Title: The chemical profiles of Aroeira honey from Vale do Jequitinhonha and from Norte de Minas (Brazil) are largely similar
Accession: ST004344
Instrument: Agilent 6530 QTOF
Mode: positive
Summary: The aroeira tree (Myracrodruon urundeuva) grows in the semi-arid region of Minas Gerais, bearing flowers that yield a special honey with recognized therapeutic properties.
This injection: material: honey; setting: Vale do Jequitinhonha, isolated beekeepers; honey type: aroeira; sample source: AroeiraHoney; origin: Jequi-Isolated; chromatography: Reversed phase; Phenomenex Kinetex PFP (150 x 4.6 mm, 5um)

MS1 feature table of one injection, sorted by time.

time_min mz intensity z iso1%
9.60 172.039 1.4e3 - -
9.60 201.123 1.2e3 - -
9.61 303.134 3.4e3 - -
9.61 273.125 2.5e3 - -
9.61 179.069 1.8e3 - -
9.61 265.134 1.8e3 - -
9.61 161.064 1.7e3 - -
9.61 116.049 1.6e3 - -
9.61 195.090 1.2e3 - -
9.61 120.910 1.2e3 - -
9.61 259.113 1.2e3 - -
9.61 273.177 1.2e3 - -
9.62 118.065 2.1e3 - -
9.62 192.139 1.2e3 - -
9.62 601.238 1.1e3 - -
9.63 260.093 5.0e3 - -
9.63 128.049 2.3e3 - -
9.63 394.140 2.3e3 - -
9.63 159.091 1.7e3 - -
9.63 427.184 1.7e3 - -
9.63 378.147 1.2e3 - -
9.63 407.184 1.1e3 - -
9.63 332.133 1.1e3 - -
9.63 258.111 1.1e3 - -
9.63 209.076 1.1e3 - -
9.63 173.107 5.1e3 - -
9.63 143.073 1.6e3 - -
9.63 279.159 1.6e3 - -
9.63 214.181 1.5e3 - -
9.63 377.144 1.4e3 - -
9.63 135.082 1.3e3 - -
9.63 335.101 1.2e3 - -
9.63 103.054 1.2e3 - -
9.64 361.125 2.3e3 - -
9.64 123.080 2.2e3 - -
9.64 319.174 2.2e3 1 32
9.64 249.111 1.5e3 - -
9.65 289.162 5.1e3 1 16
9.65 345.151 2.8e3 - -
9.65 360.140 1.6e3 - -
9.65 336.109 1.2e3 - -
9.66 409.183 4.5e3 1 40
9.66 293.102 2.5e3 - -
9.66 367.074 2.5e3 - -
9.66 121.100 1.5e3 - -
9.66 158.154 1.4e3 - -
9.66 315.160 1.2e3 - -
9.67 346.144 1.6e3 - -
9.67 109.069 1.6e3 - -
9.67 425.193 1.6e3 - -
9.67 167.033 1.2e3 - -
9.67 350.115 1.1e3 - -
9.68 158.096 3.7e3 - -
9.68 150.112 1.1e3 - -
9.68 127.073 1.1e3 - -
9.69 166.087 1.8e3 - -
9.69 413.076 1.5e3 - -
9.69 214.085 1.3e3 - -
9.69 243.943 1.1e3 - -
9.69 223.066 1.1e3 - -
9.69 334.223 2.4e3 - -
9.69 411.163 1.2e3 - -
9.69 139.074 1.2e3 - -
9.69 154.065 1.1e3 - -
9.70 128.951 2.6e3 - -
9.70 126.091 1.5e3 - -
9.70 402.147 1.3e3 - -
9.71 115.054 2.4e3 - -
9.71 263.121 1.9e3 - -
9.72 465.173 2.3e3 1 31
9.72 123.097 2.0e3 - -
9.73 367.130 3.9e3 1 27
9.73 273.099 1.6e3 - -
9.73 168.069 1.4e3 - -
9.73 194.119 1.1e3 - -
9.73 111.009 1.1e3 - -
9.74 149.059 2.4e3 - -
9.74 142.064 1.2e3 - -
9.74 305.155 1.1e3 - -
9.74 413.071 1.1e3 - -
9.74 547.200 2.7e3 1 37
9.74 123.044 1.7e3 - -
9.74 268.119 1.3e3 - -
9.75 271.087 3.1e3 - -
9.75 211.130 2.1e3 - -
9.75 255.110 1.6e3 - -
9.77 345.153 2.3e3 - -
9.77 349.138 2.0e3 - -
9.77 114.091 1.2e3 - -
9.78 533.220 2.0e3 - -
9.78 151.113 1.4e3 - -
9.78 162.113 1.3e3 - -
9.79 331.128 5.3e3 1 25
9.79 201.124 1.3e3 - -
9.79 297.126 1.3e3 - -
9.79 341.265 1.3e3 - -
9.79 253.104 4.2e3 - -
9.79 407.181 2.4e3 1 35
9.79 171.055 1.5e3 - -
9.79 335.102 1.4e3 - -
